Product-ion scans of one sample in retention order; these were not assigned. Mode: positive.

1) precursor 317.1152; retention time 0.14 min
Ion m/z	Abundance
83.0873	1
98.9740	6
101.0605	1
103.1334	3
128.9518	5
194.9273	2
196.9603	2
214.9577	6
216.9485	11
232.9068	2
234.9284	2
256.8864	2
256.9659	56
257.9716	2
258.2454	2
264.2105	2
282.2455	5
282.2590	3
298.9501	9
300.1553	1
300.1663	2
317.1155	100

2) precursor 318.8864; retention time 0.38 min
Ion m/z	Abundance
80.9482	1
96.9212	28
112.8950	42
120.9653	2
136.9392	53
138.9378	100
168.9514	1
170.8508	2
178.9206	2
186.8229	7
202.9677	3
203.0507	2
218.9427	26
220.9405	57
233.0346	1
236.8816	44
236.9140	30
244.7858	20
244.9540	6
260.7626	2
260.9268	23
301.1201	1

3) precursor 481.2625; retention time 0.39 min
Ion m/z	Abundance
112.8955	1
120.9658	1
136.9392	100
202.9687	8
218.9426	76
219.9441	1
234.9154	23
284.9736	9
300.9464	78
301.9565	1
307.0130	1
316.9206	94
316.9829	1
317.1129	3
317.9242	2
382.9510	20
398.9252	14

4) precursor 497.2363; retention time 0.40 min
Ion m/z	Abundance
136.9393	15
218.9424	11
234.9166	7
300.9462	5
316.9198	18
317.9232	1
332.8940	4
398.9228	6
414.8997	1
495.6508	1
497.2347	100

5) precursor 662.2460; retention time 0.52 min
Ion m/z	Abundance
275.1230	2
276.0728	2
316.9214	1
383.9782	1
409.1546	1
410.1665	4
415.2129	2
425.1348	100
426.1380	35
438.1931	2
453.1692	5
454.1709	6
547.3329	2
601.8995	1
618.1788	1
645.4099	1
645.4562	3
662.2501	8

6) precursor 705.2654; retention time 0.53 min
Ion m/z	Abundance
291.0794	1
318.2997	2
409.1650	2
425.1365	100
426.1400	33
427.1352	93
437.1920	2
438.1953	1
453.1669	26
454.1700	2
455.1626	6
643.1898	2
645.1860	1

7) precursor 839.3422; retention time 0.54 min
Ion m/z	Abundance
425.1366	60
451.7293	1
453.1677	100
839.3417	13

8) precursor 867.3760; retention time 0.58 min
Ion m/z	Abundance
451.7276	4
453.1651	100
454.0555	5
454.2489	2
454.3937	7
454.7234	3
454.8817	7
455.0628	2
867.3689	14

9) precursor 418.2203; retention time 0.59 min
Ion m/z	Abundance
91.0534	1
107.0865	2
118.0730	2
119.0848	46
120.0893	32
121.0934	11
122.0980	2
133.0673	2
135.0820	6
136.0830	4
137.0827	1
147.0702	1
267.1241	1
283.1415	2
284.1356	2
345.1470	3
377.1189	2
383.2235	4
387.1715	1
401.1896	2
401.2136	5
418.2227	100

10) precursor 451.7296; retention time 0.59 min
Ion m/z	Abundance
161.1286	11
189.0848	10
221.1601	13
227.1730	8
229.0062	8
239.1497	8
275.2093	9
323.2781	9
373.2903	7
399.2768	16
399.2947	5
415.2980	14
416.3064	28
416.3229	100
417.3243	50
433.2891	7
434.2130	5
434.3259	43
434.3432	27
435.1684	7
435.2582	4
435.3124	54

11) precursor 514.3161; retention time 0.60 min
Ion m/z	Abundance
83.0863	1
100.1134	14
119.0865	7
129.0559	1
135.0815	1
281.1386	1
415.2128	13
454.1621	4
461.3247	1
479.3467	1
512.6900	1
514.3193	100

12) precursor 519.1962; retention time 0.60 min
Ion m/z	Abundance
437.1951	100
453.1666	1
459.1719	4
519.1987	17

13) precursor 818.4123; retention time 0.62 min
Ion m/z	Abundance
105.0702	1
119.0864	10
135.0807	2
267.1240	2
281.1389	7
295.1195	1
387.1819	28
397.2016	2
404.2091	19
415.2139	100
432.2407	54
818.4161	32

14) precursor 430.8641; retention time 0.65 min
Ion m/z	Abundance
105.0687	3
111.0445	3
119.0858	8
120.0866	5
129.0515	2
133.0637	100
135.0802	4
136.0869	2
147.0635	2
151.0726	6
261.1178	2
262.1190	2
263.1236	3
279.1237	27
280.1299	9
281.1251	2
297.1313	83
395.2747	2
395.2987	4
396.1810	2
414.2013	15
415.2146	18

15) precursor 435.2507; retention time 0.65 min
Ion m/z	Abundance
107.0866	2
108.0906	1
119.0851	25
120.0887	22
121.0914	6
122.0944	1
135.0795	9
136.0835	9
137.0859	4
138.0903	1
281.1342	1
282.1424	2
283.1446	4
284.1482	5
297.1234	1
298.1231	1
400.2097	2
417.2179	4
418.2205	100
435.2468	27

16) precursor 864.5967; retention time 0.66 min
Ion m/z	Abundance
119.0861	8
281.1403	9
297.1378	9
299.1334	6
415.2135	75
416.2170	52
417.2133	25
432.2133	10
432.2464	32
433.2419	43
434.2413	10
437.1664	7
437.1863	12
448.2187	13
449.1844	7
450.2643	31
451.1585	19
453.1686	100
454.1724	20
478.1654	6
479.1509	9
864.5865	16

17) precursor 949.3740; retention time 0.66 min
Ion m/z	Abundance
437.1873	3
453.1679	100
475.1522	5
535.1693	37
867.3752	7
889.3545	12
949.3712	46

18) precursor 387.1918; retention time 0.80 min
Ion m/z	Abundance
71.0488	1
83.0500	3
105.0693	2
133.0659	1
173.1387	1
175.0146	30
184.1181	1
201.1239	1
227.0447	3
229.0905	1
231.0777	4
257.0622	2
258.0568	2
275.0682	8
313.1205	8
314.1233	21
330.0797	2
331.1313	77
369.1837	1
369.2068	1
370.1855	36
387.1946	100

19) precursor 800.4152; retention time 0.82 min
Ion m/z	Abundance
119.0855	9
135.0816	2
281.1378	5
295.1185	1
313.1194	8
369.1815	50
386.2083	27
397.1976	2
415.2107	100
432.2391	29
437.1951	1
800.4174	32

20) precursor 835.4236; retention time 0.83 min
Ion m/z	Abundance
287.1481	2
419.1839	2
420.2001	5
421.2197	100
437.1931	36
453.1678	2
467.1845	1
835.4147	76

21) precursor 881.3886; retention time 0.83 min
Ion m/z	Abundance
453.1661	19
467.1824	100
881.3806	25

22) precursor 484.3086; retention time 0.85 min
Ion m/z	Abundance
69.0456	3
88.0769	2
88.1133	31
119.0849	1
283.1745	3
371.3421	1
385.3237	1
389.3368	3
389.3523	1
395.3282	1
403.3549	7
405.9390	1
413.3429	15
416.2160	4
431.3546	20
448.3569	1
449.3639	26
466.3760	1
467.2408	1
467.3756	16
482.7856	1
484.3065	100

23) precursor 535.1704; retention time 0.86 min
Ion m/z	Abundance
437.1934	9
453.1687	100
475.1509	20
535.1726	26

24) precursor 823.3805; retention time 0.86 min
Ion m/z	Abundance
407.1391	1
407.1821	8
408.1880	12
409.1630	73
409.3000	2
415.2105	2
415.2303	1
416.2124	2
437.1948	100
438.2003	15
439.1998	9
453.1694	35
454.1735	16
455.1731	31
455.2505	2
823.3772	90

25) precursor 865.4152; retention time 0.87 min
Ion m/z	Abundance
415.2093	1
433.1780	3
434.1832	3
437.1950	25
450.2045	2
451.1508	29
451.2108	100
453.1684	67
467.1842	2
865.4034	70

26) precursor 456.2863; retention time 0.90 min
Ion m/z	Abundance
59.0627	70
60.0666	6
88.1134	83
119.0865	10
156.1378	14
279.2306	9
291.2366	5
303.2328	9
305.2475	9
375.3274	28
385.3056	33
393.3375	11
403.3234	80
421.3296	100
439.2609	5
439.3431	87

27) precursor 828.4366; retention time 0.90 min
Ion m/z	Abundance
119.0861	14
135.0795	2
207.1006	1
217.1232	2
247.1319	2
261.1122	1
263.1278	14
397.2014	100
414.2277	99
415.2120	32
432.2381	19
437.1983	4
438.1973	5
828.4355	40

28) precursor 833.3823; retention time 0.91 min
Ion m/z	Abundance
415.2070	1
419.1834	100
435.1606	8
437.1945	29
453.1684	1
833.3904	43

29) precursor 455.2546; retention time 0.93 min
Ion m/z	Abundance
59.0631	41
438.3365	2
453.7225	3
455.2527	100

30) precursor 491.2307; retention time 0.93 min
Ion m/z	Abundance
59.0634	13
119.0843	1
280.1263	2
322.1705	1
340.1820	1
377.2682	3
409.1632	2
409.1865	3
414.2074	3
423.1512	3
429.1750	1
431.2360	1
431.3474	1
432.2180	7
437.3229	2
455.3108	2
455.3512	4
456.2435	1
456.2766	1
473.3595	10
474.2604	3
491.2327	100

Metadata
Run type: pooled QC
Project: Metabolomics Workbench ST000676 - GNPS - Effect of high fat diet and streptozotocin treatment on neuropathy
